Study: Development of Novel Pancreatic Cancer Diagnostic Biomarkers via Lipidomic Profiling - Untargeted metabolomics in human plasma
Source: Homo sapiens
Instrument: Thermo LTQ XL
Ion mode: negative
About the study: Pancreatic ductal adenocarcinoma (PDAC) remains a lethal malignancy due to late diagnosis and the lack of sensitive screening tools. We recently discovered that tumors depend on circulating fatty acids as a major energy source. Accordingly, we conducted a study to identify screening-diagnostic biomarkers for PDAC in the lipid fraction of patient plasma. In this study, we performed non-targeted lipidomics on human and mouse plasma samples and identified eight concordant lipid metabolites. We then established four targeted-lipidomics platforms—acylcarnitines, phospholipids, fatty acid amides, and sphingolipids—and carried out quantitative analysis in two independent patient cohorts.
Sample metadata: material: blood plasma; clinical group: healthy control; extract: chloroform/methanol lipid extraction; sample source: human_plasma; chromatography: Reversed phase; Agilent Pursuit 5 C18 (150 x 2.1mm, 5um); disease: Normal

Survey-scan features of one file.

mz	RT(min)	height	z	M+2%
251.1	7.00	9.0e3	-	-
850.6	7.02	1.0e5	1	13
776.5	7.10	6.9e4	1	-
773.6	7.10	3.5e4	1	-
239.1	7.10	9.3e3	-	-
826.6	7.16	1.5e5	1	13
582.5	7.16	2.4e4	-	-
145.8	7.22	8.7e3	-	-
749.6	7.24	1.3e4	-	-
852.6	7.24	1.1e4	-	-
802.6	7.34	2.1e5	1	12
239.1	7.34	7.6e3	-	-
103.0	7.40	3.2e4	-	-
129.0	7.40	2.9e4	-	-
746.5	7.41	1.3e4	-	-
111.0	7.46	2.1e4	-	-
828.6	7.48	7.7e4	1	17
251.1	7.48	1.1e4	-	-
239.1	7.49	1.2e4	-	-
138.0	7.49	1.2e4	-	-
159.1	7.50	1.2e4	-	-
852.6	7.54	3.7e4	1	-
810.6	7.54	1.2e4	-	-
722.5	7.63	1.2e5	1	-
141.0	7.63	2.9e4	-	-
293.2	7.63	1.8e4	-	-
271.2	7.63	1.4e4	-	-
469.3	7.67	4.0e4	-	-
395.4	7.67	1.8e4	-	-
409.4	7.67	1.5e4	-	-
113.0	7.73	1.6e6	1	-
748.5	7.73	1.4e5	1	-
698.5	7.74	8.4e4	1	-
495.3	7.74	5.8e4	-	-
181.0	7.74	5.3e4	-	-
130.0	7.74	4.4e4	-	-
293.2	7.74	1.9e4	-	-
157.0	7.75	3.5e4	-	-
724.5	7.77	3.3e4	-	-
127.0	7.77	3.2e4	-	-
249.0	7.77	3.1e4	-	-
344.0	7.77	2.7e4	-	-
581.5	7.77	2.6e4	-	-
381.4	7.77	2.6e4	-	-
786.6	7.80	2.3e4	-	-
111.0	7.80	2.0e4	-	-
812.6	7.81	2.6e4	-	-
816.6	7.84	1.4e4	-	-
775.6	7.88	1.0e5	1	14
838.6	7.89	1.1e4	-	-
778.6	7.92	3.6e4	1	-
878.6	7.95	2.2e4	1	-
115.2	7.95	1.1e4	-	-
129.0	7.97	3.0e4	-	-
91.0	7.97	2.0e4	-	-
748.5	8.02	1.3e4	-	-
804.6	8.04	2.0e5	1	13
233.2	8.15	1.1e4	-	-
854.6	8.18	7.4e4	1	-
250.1	8.22	5.7e4	1	-
159.0	8.22	1.3e4	-	-
239.1	8.24	9.0e3	-	-
830.6	8.38	1.5e5	1	13
103.0	8.39	3.1e4	-	-
774.5	8.51	1.1e4	-	-
159.1	8.58	1.6e4	-	-
239.1	8.58	1.3e4	-	-
157.0	8.58	1.2e4	-	-
788.6	8.61	1.1e4	-	-
175.0	8.65	1.4e4	-	-
750.5	8.71	3.9e4	1	-
233.2	8.71	1.1e4	-	-
115.2	8.72	1.0e4	-	-
856.6	8.78	5.1e4	1	-
239.0	8.87	1.2e4	-	-
201.1	8.90	1.1e4	-	-
157.0	8.91	1.6e4	-	-
159.0	8.93	2.1e4	-	-
726.5	8.96	1.5e4	-	-
181.0	9.00	9.4e4	-	-
249.0	9.00	9.0e4	-	-
103.0	9.00	3.9e4	-	-
316.9	9.00	3.1e4	-	-
130.0	9.00	2.0e4	-	-
239.0	9.00	1.7e4	-	-
138.0	9.00	1.6e4	-	-
170.9	9.00	1.2e4	-	-
803.6	9.12	5.9e4	1	-
829.6	9.17	2.9e4	1	-
111.0	9.21	1.5e4	-	-
138.0	9.21	9.5e3	-	-
127.0	9.22	1.2e4	-	-
115.2	9.22	9.6e3	-	-
832.6	9.31	7.1e4	1	-
129.0	9.31	1.9e4	-	-
91.0	9.31	1.6e4	-	-
855.7	9.47	3.6e4	1	-
638.6	9.52	1.7e4	-	-
138.0	9.71	1.5e4	-	-
229.2	9.71	1.2e4	-	-
105.0	9.75	1.5e4	-	-
384.9	9.80	1.3e4	-	-
159.1	9.81	1.7e4	-	-
664.6	9.81	1.5e4	-	-
306.9	9.81	1.4e4	-	-
690.6	9.88	1.7e4	-	-
817.6	9.90	1.7e4	-	-
384.9	10.10	1.8e4	-	-
306.9	10.10	1.6e4	-	-
843.7	10.26	2.1e4	-	-
181.0	10.44	1.5e5	-	-
238.9	10.44	3.7e4	-	-
187.1	10.44	2.2e4	-	-
242.9	10.44	2.2e4	-	-
157.0	10.44	1.9e4	-	-
201.1	10.44	1.7e4	-	-
249.0	10.45	1.6e5	-	-
130.0	10.45	3.9e4	-	-
113.0	10.47	5.4e5	-	-
103.0	10.47	6.3e4	-	-
175.0	10.47	4.3e4	-	-
384.9	10.47	2.3e4	-	-
306.9	10.47	2.3e4	-	-
105.0	10.47	1.8e4	-	-
316.9	10.49	6.4e4	-	-
170.9	10.49	2.1e4	-	-
159.0	10.51	5.7e4	-	-
227.0	10.51	2.0e4	-	-
678.6	10.66	1.3e4	-	-
831.7	10.71	6.1e4	1	-
857.7	10.77	8.1e4	1	-
233.2	10.77	9.4e3	-	-
111.0	10.82	2.2e4	-	-
129.0	10.82	2.0e4	-	-
91.0	10.82	1.5e4	-	-
127.0	10.84	1.4e4	-	-
344.0	10.93	1.6e4	-	-
201.1	11.02	1.2e4	-	-
145.1	11.03	1.7e4	-	-
157.0	11.03	1.2e4	-	-
138.0	11.13	1.5e4	-	-
667.6	11.23	2.8e4	-	-
666.6	11.28	5.8e4	-	-
692.6	11.28	4.9e4	1	-
682.6	11.31	1.5e4	-	-
170.9	11.38	1.9e4	-	-
105.0	11.47	1.9e4	-	-
145.1	11.47	1.7e4	-	-
306.9	11.48	2.2e4	-	-
138.0	11.48	1.3e4	-	-
384.9	11.50	2.1e4	-	-
692.6	11.65	3.5e4	1	-
138.0	11.74	1.5e4	-	-
201.1	11.75	1.5e4	-	-
845.7	11.77	3.8e4	1	-
344.0	11.77	1.4e4	-	-
187.1	11.86	1.9e4	-	-
145.1	11.86	1.7e4	-	-
138.0	11.97	1.5e4	-	-
316.9	12.20	8.6e4	-	-
306.9	12.20	2.9e4	-	-
670.6	12.27	1.9e4	-	-
680.6	12.30	3.2e4	-	-
384.9	12.30	3.0e4	-	-
130.0	12.55	6.4e4	-	-
105.0	12.57	2.2e4	-	-
159.1	12.57	1.5e4	-	-
238.9	12.58	4.7e4	-	-
170.9	12.60	2.3e4	-	-
187.1	12.75	2.3e4	-	-
201.1	12.75	1.8e4	-	-
860.7	12.85	2.7e4	-	-
859.7	12.90	5.1e4	-	-
145.1	12.90	1.9e4	-	-
111.0	12.90	1.5e4	-	-
129.0	12.90	1.5e4	-	-
138.0	13.15	1.8e4	-	-
157.0	13.20	2.1e4	-	-
159.1	13.26	1.8e4	-	-
694.6	13.50	9.0e4	1	-
684.6	13.56	5.4e4	1	-
711.6	13.57	2.7e4	-	-
157.0	14.33	1.7e4	-	-
240.9	14.34	2.1e4	-	-
147.0	14.38	1.7e4	-	-
173.1	14.76	4.7e4	-	-
187.1	14.76	2.5e4	-	-
157.0	15.13	1.5e4	-	-
145.1	15.24	1.5e4	-	-
159.1	15.35	1.7e4	-	-
159.1	15.51	1.5e4	-	-
157.0	15.80	2.1e4	-	-
147.0	15.95	2.6e4	-	-
187.1	16.43	2.1e4	-	-
119.9	17.11	3.8e4	-	-
139.0	17.12	2.2e4	-	-
147.0	17.20	7.5e4	-	-
240.9	17.40	3.5e4	-	-
306.9	17.49	7.5e4	-	-
105.0	17.49	5.1e4	-	-
